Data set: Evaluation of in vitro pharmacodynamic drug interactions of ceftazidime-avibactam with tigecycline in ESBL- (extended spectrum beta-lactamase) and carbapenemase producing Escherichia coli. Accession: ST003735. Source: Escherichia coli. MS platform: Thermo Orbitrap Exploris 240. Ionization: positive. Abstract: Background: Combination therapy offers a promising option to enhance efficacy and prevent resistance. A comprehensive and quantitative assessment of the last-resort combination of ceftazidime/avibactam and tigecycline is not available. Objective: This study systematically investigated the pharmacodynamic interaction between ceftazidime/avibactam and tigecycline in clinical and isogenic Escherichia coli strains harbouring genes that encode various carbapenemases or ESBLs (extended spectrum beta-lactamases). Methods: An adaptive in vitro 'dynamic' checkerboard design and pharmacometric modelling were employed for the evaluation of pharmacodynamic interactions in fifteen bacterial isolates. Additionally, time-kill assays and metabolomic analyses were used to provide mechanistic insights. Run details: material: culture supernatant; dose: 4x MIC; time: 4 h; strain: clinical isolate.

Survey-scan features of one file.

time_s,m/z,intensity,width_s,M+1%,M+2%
613,260.124,7.5e4,12,-,-
613,253.118,3.1e4,48,-,-
614,257.169,3.3e4,120,-,-
615,244.129,1.7e5,6,-,-
615,96.044,3.2e4,6,-,-
616,279.134,3.8e4,72,-,-
616,266.161,3.2e4,32,-,-
617,116.072,2.9e5,4,-,-
617,84.081,2.6e5,14,-,-
617,512.415,3.2e4,43,-,-
617,133.099,2.9e4,15,-,-
618,272.135,4.8e4,5,-,-
618,283.132,3.9e4,38,-,-
618,291.143,3.8e4,6,-,-
618,122.100,3.3e4,15,-,-
619,269.161,1.3e6,6,13,-
619,311.124,1.6e5,6,-,-
619,214.118,3.0e4,19,-,-
620,227.103,6.2e4,46,-,-
620,256.177,3.6e4,38,-,-
620,75.063,3.0e4,42,-,-
621,258.145,6.2e5,5,-,-
621,398.203,2.2e5,6,14,-
621,106.050,1.6e5,7,-,-
621,412.175,1.6e5,6,-,-
621,70.064,9.1e4,9,-,-
621,334.161,8.1e4,5,-,-
621,246.110,7.3e4,4,-,-
621,267.095,7.1e4,6,-,-
621,216.098,4.0e4,4,-,-
621,307.165,2.9e4,23,-,-
623,90.055,1.1e6,7,-,-
623,133.032,5.3e5,83,-,-
623,340.198,4.6e4,6,-,-
623,102.091,4.2e4,214,-,-
623,122.063,3.0e4,21,-,-
624,106.050,1.7e5,7,-,-
624,394.352,3.0e4,25,-,-
625,117.074,8.0e5,9,-,-
625,98.060,1.3e5,132,-,-
625,116.054,5.2e4,12,-,-
625,166.090,4.3e4,19,-,-
625,255.153,3.2e4,17,-,-
626,104.071,9.0e5,5,-,-
626,115.086,3.9e5,40,13,-
626,322.187,2.5e5,7,16,-
626,263.142,3.9e4,36,-,-
626,238.155,3.1e4,94,-,-
626,125.107,3.5e4,159,-,-
626,313.176,3.3e4,13,-,-
628,218.975,7.5e4,28,-,-
628,684.202,3.8e4,41,52,-
629,122.099,3.2e4,22,-,-
629,81.045,3.0e4,15,-,-
629,216.134,2.9e4,30,-,-
630,132.065,1.1e6,16,-,-
630,104.053,2.6e5,153,-,-
630,297.897,4.8e4,29,-,-
630,168.077,4.8e4,10,-,-
630,495.580,3.1e4,8,-,-
630,143.997,2.9e4,19,-,-
630,180.102,2.8e4,44,-,-
631,167.013,1.4e5,37,-,-
632,106.050,1.6e5,6,-,-
632,326.182,4.9e4,6,-,-
632,371.315,3.8e4,66,-,-
632,470.811,3.4e4,23,-,-
632,250.118,3.1e4,82,-,-
633,202.228,8.4e4,72,-,-
633,282.145,2.8e4,38,-,-
633,253.154,2.8e4,8,-,-
634,100.076,4.3e5,67,-,-
634,292.942,5.3e4,21,-,-
635,125.986,2.1e5,42,-,-
635,257.197,3.2e4,13,-,-
635,129.074,3.0e4,5,-,-
636,74.060,5.6e5,7,-,-
636,259.201,3.7e4,57,-,-
636,141.066,3.0e4,65,-,-
637,132.065,1.0e6,9,-,-
637,90.055,1.0e6,7,-,-
637,130.050,4.7e5,19,-,-
638,117.067,6.9e4,18,-,-
639,106.050,1.6e5,7,-,-
639,396.752,3.3e4,23,-,-
639,139.123,3.7e4,71,-,-
639,279.134,3.6e4,29,-,-
639,279.093,3.6e4,30,-,-
639,610.624,3.2e4,31,-,-
640,212.106,3.6e4,17,-,-
640,100.050,2.8e4,6,-,-
641,90.055,1.1e6,5,-,-
641,331.234,9.2e4,6,-,-
641,113.107,3.0e4,65,-,-
641,110.060,3.0e4,18,-,-
641,512.415,2.9e4,28,-,-
642,139.988,7.3e4,4,-,-
643,74.060,5.6e5,5,-,-
643,322.187,4.0e5,7,21,-
643,116.089,2.9e4,9,-,-
644,437.250,9.4e4,10,30,-
644,114.128,3.2e4,28,-,-
644,186.625,3.2e4,6,-,-
645,189.087,4.1e4,4,-,-
645,182.117,3.1e4,97,-,-
645,221.103,3.0e4,18,-,-
645,94.065,2.8e4,11,-,-
646,115.086,4.2e5,33,-,-
646,186.124,3.9e5,6,-,-
646,371.240,3.3e5,7,18,-
646,106.050,1.7e5,13,-,-
646,176.103,7.0e4,5,-,-
646,159.076,6.5e4,8,-,-
646,177.102,4.2e4,43,-,-
646,526.431,2.9e4,31,-,-
647,132.065,1.0e6,11,-,-
647,274.187,9.0e4,8,-,-
647,99.092,4.7e4,31,-,-
647,285.217,3.2e4,32,-,-
648,373.256,2.0e5,6,17,-
648,228.418,6.2e4,66,-,-
649,74.096,3.1e5,12,-,-
650,195.113,1.0e5,168,-,-
650,266.161,3.5e4,30,-,-
650,255.153,3.0e4,51,-,-
651,90.055,1.1e6,8,-,-
651,166.089,5.0e4,6,-,-
651,212.106,3.3e4,21,-,-
652,148.060,2.7e5,13,-,-
652,203.102,3.0e4,7,-,-
652,74.096,3.1e5,11,-,-
652,86.095,9.6e4,5,-,-
652,116.053,5.8e4,56,-,-
652,151.086,4.6e4,13,-,-
652,180.113,3.9e4,150,-,-
652,707.490,3.7e4,30,-,-
653,527.849,3.7e4,80,-,-
654,131.118,5.1e5,101,-,-
654,100.076,4.4e5,11,-,-
654,236.139,3.0e4,11,-,-
655,228.418,5.9e4,7,-,-
655,230.150,3.1e4,32,-,-
656,132.065,1.1e6,10,-,-
656,84.044,8.0e5,6,5,-
656,287.117,5.3e5,5,-,-
656,218.125,2.9e5,5,-,-
656,84.081,2.7e5,4,-,-
656,345.224,1.4e5,5,-,-
656,267.101,8.7e4,6,-,-
656,117.067,7.5e4,11,-,-
656,170.042,5.3e4,5,-,-
656,152.082,3.2e4,69,-,-
656,289.200,3.1e4,16,-,-
656,247.129,3.0e4,6,-,-
657,102.055,1.0e6,5,4,-
657,84.044,9.3e5,6,4,-
657,245.113,1.5e5,6,-,-
657,362.240,1.0e5,28,-,-
657,495.078,8.7e4,4,-,-
657,284.171,8.5e4,6,-,-
657,351.033,7.3e4,5,-,-
657,431.028,6.3e4,5,-,-
657,261.194,5.7e4,5,-,-
657,168.077,3.5e4,66,-,-
657,398.203,3.2e4,4,-,-
657,224.095,3.0e4,6,-,-
658,104.070,9.9e5,54,-,-
658,175.119,2.0e5,6,-,-
658,333.060,8.6e4,5,-,-
658,192.024,8.3e4,6,-,-
658,495.246,7.7e4,5,-,-
658,274.187,7.2e4,6,-,-
658,322.187,6.9e4,7,-,-
658,304.161,6.3e4,5,-,-
658,389.250,5.8e4,6,-,-
658,303.214,5.4e4,5,-,-
658,263.082,4.3e4,6,-,-
658,218.150,4.1e4,13,-,-
658,276.155,4.1e4,6,-,-
658,186.016,3.7e4,6,-,-
658,179.093,3.3e4,84,-,-
658,282.179,3.1e4,6,-,-
659,227.034,3.7e4,8,-,-
659,106.068,3.0e4,95,-,-
659,360.362,2.9e4,34,-,-
660,106.050,1.7e5,7,-,-
660,286.176,3.3e4,49,-,-
660,89.060,3.2e4,30,-,-
660,134.071,3.0e4,37,-,-
661,90.055,1.1e6,8,-,-
661,303.883,1.4e5,5,-,-
661,186.981,8.0e4,5,-,-
661,140.996,2.9e4,8,-,-
662,145.170,7.5e4,36,-,-
663,133.032,4.8e5,14,-,-
663,216.134,4.4e4,7,-,-
663,122.063,3.3e4,59,-,-
663,312.192,3.2e4,71,-,-
663,345.249,3.0e4,6,-,-
664,259.201,3.1e4,76,-,-
